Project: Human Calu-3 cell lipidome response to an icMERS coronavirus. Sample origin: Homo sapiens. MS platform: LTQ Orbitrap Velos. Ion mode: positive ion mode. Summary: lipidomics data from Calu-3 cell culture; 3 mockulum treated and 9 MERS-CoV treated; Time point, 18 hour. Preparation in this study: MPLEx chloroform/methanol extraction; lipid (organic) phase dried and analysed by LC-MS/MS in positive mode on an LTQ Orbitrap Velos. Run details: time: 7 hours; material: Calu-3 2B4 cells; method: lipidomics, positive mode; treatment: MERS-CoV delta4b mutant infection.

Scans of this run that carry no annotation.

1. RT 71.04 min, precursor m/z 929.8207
351.360 3
577.724 6
578.690 16
579.675 24
580.674 14
581.675 6
582.685 3
601.674 13
604.815 2
605.713 4
606.750 6
607.766 6
608.712 3
626.705 5
627.658 10
628.720 13
629.716 15
630.713 12
645.644 14
646.653 3
654.831 9
655.734 22
656.709 18
673.740 12
894.963 5
911.138 3
912.027 35
912.974 100

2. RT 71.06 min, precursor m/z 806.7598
125.000 2
184.073 100
185.077 18
186.078 6
267.269 15
268.271 8

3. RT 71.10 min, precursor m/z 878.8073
550.638 3
577.691 37
578.659 100
579.619 77
603.648 13
604.665 43
605.642 34
860.946 8
861.899 21

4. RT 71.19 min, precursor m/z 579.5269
121.111 5
123.117 8
125.110 4
135.103 13
136.124 5
137.114 11
149.124 10
150.141 4
151.134 10
152.143 5
163.153 6
165.159 9
166.206 5
221.250 6
222.262 5
237.275 3
239.276 56
240.263 41
247.281 23
248.293 24
265.300 95
266.282 100
267.267 14
313.342 16
314.339 19
321.346 16
322.338 22
522.726 4

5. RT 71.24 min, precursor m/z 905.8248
577.648 3
579.635 3
601.591 5
603.630 15
604.640 58
605.638 100
606.614 68
621.604 7
633.629 2
649.585 8
887.912 8
888.893 25

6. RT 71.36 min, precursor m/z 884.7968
133.893 8
157.050 5
184.073 100
185.079 8
251.122 8
261.146 5
295.064 5
414.824 6
486.943 6
545.728 6
568.248 5
578.518 16
579.529 22
580.528 9
600.506 20
601.506 18
604.497 6
620.102 6
627.526 15
706.305 7
748.467 5
762.439 6
770.778 6
781.644 7
835.857 6

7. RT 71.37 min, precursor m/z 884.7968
311.375 4
312.346 5
499.496 4
535.607 3
537.656 33
538.636 100
539.660 81
579.675 6
598.669 7
599.636 16
600.615 36
601.626 49
602.653 11
603.718 4
605.712 3
610.674 11
611.637 16
613.741 4
624.605 6
625.679 20
626.659 46
627.688 72
628.653 9
629.742 5
824.754 3
866.212 5
867.158 15
867.921 89

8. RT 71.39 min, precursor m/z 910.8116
311.335 4
312.316 5
313.314 3
563.677 29
564.679 100
565.681 81
579.746 5
580.790 3
605.721 5
606.793 3
609.639 3
610.717 11
611.750 13
624.695 4
625.769 23
626.692 38
627.676 43
628.760 11
629.784 5
637.936 3
650.709 3
651.783 9
652.774 19
653.711 30
654.712 4
892.029 7
893.055 8
893.945 81

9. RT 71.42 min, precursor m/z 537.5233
99.088 12
113.126 12
123.114 7
125.068 6
127.082 11
137.118 6
141.112 14
155.152 15
169.102 11
183.092 6
193.045 6
211.207 5
225.149 34
239.177 19
253.270 5
257.155 4
263.294 20
281.210 100
282.228 8
297.214 32
299.282 15
477.470 4
482.513 5
502.273 5
504.174 14
519.437 38
520.194 43
521.060 10

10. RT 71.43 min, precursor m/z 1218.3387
608.876 74
609.816 100
610.796 27

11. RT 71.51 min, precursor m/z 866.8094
311.346 3
537.688 8
538.673 9
539.732 2
551.687 12
552.663 27
553.663 26
563.619 9
564.667 31
565.680 50
566.673 73
567.655 64
577.710 20
578.692 63
579.671 69
580.654 12
581.676 12
591.721 28
592.690 98
593.677 100
594.675 3
605.708 3
606.711 8
607.718 12
620.850 3
621.756 3
849.062 7
849.946 26

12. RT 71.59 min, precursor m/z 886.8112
537.639 11
538.656 29
539.646 25
564.731 3
565.697 2
579.662 2
580.783 3
601.614 7
602.668 6
603.753 2
604.675 2
612.695 13
613.732 14
626.716 4
627.714 6
629.731 5
630.688 4
868.028 4
869.113 17
869.970 100

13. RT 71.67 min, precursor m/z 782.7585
109.868 4
115.985 4
146.982 24
166.135 4
184.074 100
191.935 5
254.085 4
256.818 5
266.195 4
351.310 4
370.182 4
412.877 4
476.329 5
523.800 4
577.516 8
599.500 14

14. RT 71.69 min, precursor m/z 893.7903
295.288 4
313.287 14
369.334 4
563.666 100
577.682 4
578.671 4
579.673 8
580.748 5
590.691 3
591.695 9
592.675 14
593.688 17
594.684 11
604.656 3
605.704 6
606.754 6
607.667 6
608.791 3
611.670 49
619.673 6
620.705 5
625.759 3
637.755 7
639.753 2
651.684 24
653.711 15
875.970 10
877.049 7

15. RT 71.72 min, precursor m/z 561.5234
120.970 10
122.985 11
135.099 13
137.037 8
149.065 13
151.125 4
163.070 15
165.103 5
177.147 9
179.118 7
191.196 8
193.164 7
195.033 4
205.238 11
207.178 6
219.189 10
223.195 4
233.253 7
237.195 8
247.304 3
279.300 4
281.313 3
289.277 42
295.241 11
305.351 4
307.312 100
321.231 3
543.575 17

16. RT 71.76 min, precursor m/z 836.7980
423.513 3
523.561 5
535.598 13
536.575 12
537.565 57
538.581 9
539.630 5
549.540 21
550.587 4
551.630 35
561.635 5
562.623 20
563.567 100
564.573 24
565.604 46
576.619 3
577.700 26
579.664 3
589.844 2
590.983 5
591.745 25
651.595 4
767.043 2
774.834 2
776.987 2
818.955 14
819.859 44

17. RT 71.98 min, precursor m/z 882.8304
184.084 2
551.622 10
552.630 10
553.623 8
554.604 7
555.579 4
577.664 7
578.674 22
579.641 61
580.651 100
581.648 84
582.650 56
583.639 38
599.626 19
601.629 9
605.668 3
606.656 16
607.677 41
608.678 61
609.672 49
610.678 2
611.712 3
612.727 2
625.717 3
626.683 4
627.646 14
865.036 6
865.920 17

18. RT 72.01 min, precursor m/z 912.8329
95.085 10
160.918 8
184.074 26
195.984 8
252.048 8
265.259 13
287.237 13
297.064 9
334.246 8
363.021 9
430.713 10
590.227 9
600.491 9
604.538 29
605.542 47
606.553 58
607.557 82
608.564 14
625.540 8
626.521 42
627.526 68
628.534 66
629.538 100
630.547 14
654.549 12
655.559 19
659.846 10
756.397 8

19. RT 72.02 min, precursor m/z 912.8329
563.625 30
565.661 19
566.622 51
567.626 41
599.622 4
600.573 6
601.618 7
605.652 4
606.698 5
607.639 8
610.590 4
611.645 4
613.699 11
625.635 9
626.628 24
627.632 49
628.622 47
629.607 48
630.638 9
638.621 5
639.677 9
653.664 7
654.652 12
655.668 20
657.659 3
894.111 7
895.828 100
896.492 3

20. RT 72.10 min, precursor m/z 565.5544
113.106 14
123.143 9
127.053 17
137.145 11
141.094 27
155.187 27
169.211 32
179.204 11
183.204 26
197.160 18
221.179 8
225.192 28
235.204 11
239.182 32
251.305 8
253.274 26
263.247 26
265.314 8
267.212 15
281.269 100
282.296 19
297.352 34
299.341 10
308.281 19
309.361 70
505.514 7
547.611 55
548.675 29

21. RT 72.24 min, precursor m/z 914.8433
564.715 4
565.694 13
566.694 28
567.687 25
611.816 2
612.692 6
613.694 8
626.759 2
627.718 2
629.727 4
630.767 3
631.690 2
640.708 5
641.762 8
654.783 3
655.705 4
896.085 3
897.191 9
897.985 100

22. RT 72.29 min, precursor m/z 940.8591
315.302 7
341.352 2
371.382 3
591.665 12
592.692 31
593.726 29
607.773 7
608.768 3
612.716 3
613.756 4
639.744 4
640.706 10
641.709 13
652.731 3
653.690 5
655.741 14
656.730 7
683.762 3
880.904 2
922.081 9
923.099 14
924.017 100

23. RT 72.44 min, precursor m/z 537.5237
99.122 11
113.135 9
123.116 5
125.056 4
127.126 15
137.172 5
139.167 2
141.171 16
151.103 4
155.113 29
165.148 3
169.155 17
193.229 3
207.256 4
225.283 41
239.291 7
253.295 8
257.249 8
263.293 23
281.251 100
297.289 30
298.043 3
309.376 16
501.523 4
504.332 3
519.428 4
520.489 3

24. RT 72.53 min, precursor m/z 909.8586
552.659 3
553.682 3
554.689 2
577.705 3
578.654 10
579.673 27
580.669 17
581.685 13
582.711 7
605.668 10
606.715 60
607.705 100
608.711 91
609.733 38
610.718 28
625.546 3
627.692 2
633.873 2
634.737 13
635.744 26
636.732 19
891.983 5
892.993 14

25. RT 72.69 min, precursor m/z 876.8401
549.603 2
563.583 3
575.594 5
577.602 100
579.718 2
591.676 3
603.610 51
605.637 6
859.824 19

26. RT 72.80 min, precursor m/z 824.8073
101.945 6
109.101 11
175.113 11
180.971 6
184.073 100
185.077 8
239.237 8
245.984 6
283.716 6
355.909 6
420.162 6
481.896 8
512.795 5
551.503 50
555.802 7
579.534 10
625.531 7

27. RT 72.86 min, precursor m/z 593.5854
137.083 14
149.102 13
151.082 22
155.014 23
168.992 23
178.123 15
183.226 27
197.191 16
225.262 14
239.256 13
253.251 36
267.225 14
281.348 31
289.316 24
290.284 20
297.312 15
307.341 22
308.342 40
309.271 100
310.388 18
319.381 24
325.375 26
327.370 20
337.365 26
535.514 18
575.691 40
576.584 24
584.957 40

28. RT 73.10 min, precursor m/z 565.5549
113.027 16
122.991 5
127.161 23
137.109 7
139.116 9
141.135 36
151.115 8
155.106 26
165.208 9
169.134 30
183.227 25
197.163 25
211.233 20
239.271 20
253.302 24
269.334 7
281.242 35
297.369 30
309.308 100
325.316 9
547.600 6
548.565 9

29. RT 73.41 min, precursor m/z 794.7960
95.085 3
109.101 4
123.118 3
184.074 100
249.920 2
271.265 3
299.295 5
325.309 8
339.327 5
353.341 25
355.357 2
367.357 6
381.373 14
395.386 5
397.402 4
409.405 12
423.419 13
425.437 5
437.439 7
451.451 22
465.468 5
479.482 21
493.500 4
507.515 9
521.459 4
523.472 4
549.486 3
653.551 2

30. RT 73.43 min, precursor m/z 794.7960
184.026 3
297.329 4
311.290 4
325.360 27
339.335 14
353.374 68
367.386 21
381.439 54
395.449 21
409.479 47
423.488 52
437.510 29
451.534 78
465.525 28
479.573 100
493.602 18
507.585 40
521.659 7
523.552 3
535.634 7
653.657 4
776.240 2
777.114 3
777.958 2

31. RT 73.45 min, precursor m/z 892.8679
138.057 15
184.073 56
201.128 100
301.180 13
432.686 16
483.128 16
570.395 17
591.536 59
593.549 28
605.554 30
619.568 22
637.289 14
734.015 14
847.878 15

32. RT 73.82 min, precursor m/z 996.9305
499.484 4
507.546 6
542.140 3
627.750 7
628.632 4
629.870 5
647.717 32
649.720 8
650.827 25
651.830 16
653.524 4
655.581 3
675.793 3
699.076 3
712.845 7
713.817 6
714.929 5
723.820 6
739.848 6
745.851 5
909.130 4
911.112 3
912.019 7
939.112 5
961.390 8
979.036 36
979.979 100
986.641 5

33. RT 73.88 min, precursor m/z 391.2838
71.023 12
113.042 28
148.931 100
167.030 20
261.093 10
279.076 95
373.301 10

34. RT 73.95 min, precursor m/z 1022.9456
611.613 5
639.730 5
653.726 2
673.936 3
675.853 46
721.667 7
723.868 4
737.829 4
740.767 3
749.880 5
924.028 2
987.088 2
1004.206 2
1005.903 100

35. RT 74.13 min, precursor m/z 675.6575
151.105 8
163.178 6
165.015 13
183.153 9
207.216 8
211.145 7
237.271 7
247.173 11
261.290 6
265.295 13
275.320 8
277.268 8
281.218 6
289.298 11
307.239 100
369.449 10
391.456 91
392.483 82
415.240 8
419.486 20
524.278 8
555.356 9
601.593 9
615.565 13
617.724 7
656.995 14
657.755 55
658.569 12

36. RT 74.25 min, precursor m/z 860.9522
106.967 3
119.835 3
123.132 3
184.073 100
185.077 15
186.078 8
320.856 3
370.373 3
388.857 3
411.198 3
506.669 3
616.524 3
783.154 3
783.265 3
860.953 70

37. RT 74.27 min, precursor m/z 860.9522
239.298 2
548.845 3
563.863 2
575.650 2
842.244 6
843.131 28
844.039 100

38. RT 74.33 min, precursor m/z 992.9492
95.085 45
98.922 20
179.781 23
265.720 29
325.081 28
331.409 23
578.520 57
579.528 57
606.550 52
691.656 63
692.669 36
693.673 100
718.685 40
719.690 47
741.281 24
816.655 34
871.553 25
898.288 25
979.548 27

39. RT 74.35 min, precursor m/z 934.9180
95.983 36
97.059 24
109.101 34
161.963 27
184.073 100
187.111 33
201.127 72
202.131 38
204.917 31
241.920 28
313.127 26
318.274 25
322.981 37
405.976 31
432.705 26
662.622 40
803.914 33

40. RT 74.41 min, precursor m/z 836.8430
184.074 15
325.322 8
339.391 39
353.386 12
381.694 6
423.491 30
451.495 49
479.725 53
493.695 9
521.783 19
535.649 100
537.659 42
549.681 25
551.780 10
563.777 45
564.825 7
565.739 23
577.626 19
591.675 8
703.644 9
776.859 12
777.842 26
778.700 18
780.917 7
794.376 8
801.815 6
818.810 12
819.859 18

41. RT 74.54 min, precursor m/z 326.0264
125.115 5
152.085 6
165.036 4
173.220 4
183.229 9
194.123 8
212.168 4
215.188 3
233.251 5
235.206 4
237.240 3
241.255 4
247.237 3
254.267 7
266.013 100
267.092 52
268.282 4
269.185 6
271.306 6
272.297 7
280.311 5
281.253 13
289.357 6
290.332 8
291.346 5
307.242 25
308.316 74
309.289 22

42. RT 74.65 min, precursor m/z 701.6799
165.069 15
177.138 14
193.203 9
219.219 17
223.257 16
233.190 19
247.302 19
261.813 15
265.324 10
293.289 22
305.237 17
307.287 20
317.654 9
333.386 12
349.413 11
364.301 9
377.355 10
398.313 8
417.503 10
428.653 10
538.540 13
585.811 9
641.602 9
665.882 10
683.815 100
684.713 51
685.718 15
696.228 10

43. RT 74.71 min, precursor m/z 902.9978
194.971 3
211.249 3
579.576 2
590.907 3
591.978 4
601.694 7
603.648 84
605.805 4
646.890 6
666.990 7
820.882 3
842.950 3
843.909 5
844.828 3
866.806 2
867.817 6
884.406 8
885.382 58
886.115 100
893.377 3

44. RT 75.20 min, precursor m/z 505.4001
125.108 2
231.992 3
249.308 2
251.241 3
254.166 2
277.261 3
285.318 4
317.351 3
321.288 7
361.305 6
405.408 3
406.392 2
427.321 3
431.452 4
439.458 2
445.455 12
447.339 9
469.434 7
470.552 3
487.455 100
488.504 31
489.333 2
497.035 16
497.653 14

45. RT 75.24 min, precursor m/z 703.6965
183.986 83
225.245 5
239.279 7
253.234 6
293.268 10
335.403 11
339.376 32
340.227 19
364.288 58
365.352 80
381.162 5
390.262 7
391.462 22
405.491 6
407.384 8
419.436 7
421.463 7
447.392 5
481.491 6
504.447 5
588.109 7
625.435 5
643.564 5
644.502 5
645.616 8
669.660 5
685.692 100
686.581 37

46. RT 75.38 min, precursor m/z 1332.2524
354.281 12
453.858 26
533.695 12
560.876 11
578.941 11
665.901 17
682.692 14
683.889 22
712.098 14
746.939 11
873.066 13
889.956 17
1008.182 23
1065.260 12
1091.155 13
1165.184 11
1191.141 13
1214.003 11
1233.394 12
1270.699 11
1272.180 36
1274.258 25
1284.416 14
1296.209 19
1302.287 17
1313.754 41
1315.274 100
1315.945 17

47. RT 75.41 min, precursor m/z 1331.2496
489.666 30
559.673 35
563.633 27
585.638 24
611.619 21
656.702 22
666.827 34
681.872 20
685.772 26
739.898 34
784.033 32
864.041 20
960.276 28
1007.391 37
1012.060 28
1017.548 21
1077.385 36
1158.304 23
1162.282 49
1247.539 20
1269.685 61
1272.507 35
1285.667 22
1288.484 28
1293.455 21
1312.555 64
1313.548 59
1314.470 100

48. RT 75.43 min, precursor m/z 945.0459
193.122 2
196.974 2
237.245 3
239.119 3
295.190 3
297.346 2
591.706 4
633.663 2
660.848 5
671.759 3
688.746 3
704.012 4
750.682 2
782.799 2
794.749 2
825.246 2
830.781 2
860.956 5
887.928 4
910.061 3
926.441 18
927.157 28
928.111 100

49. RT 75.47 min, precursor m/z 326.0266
153.995 3
165.163 5
172.103 3
183.101 3
207.257 3
220.214 2
224.206 3
233.273 3
247.265 2
252.261 3
260.248 2
266.032 100
267.084 34
270.281 2
280.327 3
281.117 3
284.276 6
291.184 8
298.200 3
308.318 48
309.325 22

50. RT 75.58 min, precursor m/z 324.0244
139.166 4
154.074 3
171.063 4
179.209 3
181.107 4
194.232 3
211.200 6
222.063 3
235.274 5
239.247 4
246.185 3
248.290 4
249.279 5
264.053 60
265.084 61
266.084 13
267.274 7
271.269 5
276.313 3
279.180 4
281.264 3
282.254 13
282.969 9
289.207 3
292.322 3
305.325 28
306.290 100
307.238 21

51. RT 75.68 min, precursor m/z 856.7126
184.006 100
463.701 2
548.405 2
592.605 5
600.647 3
633.650 2
673.621 4
779.615 2
796.990 4
797.857 8
838.286 4
839.043 12
839.850 2
843.006 4
848.379 3
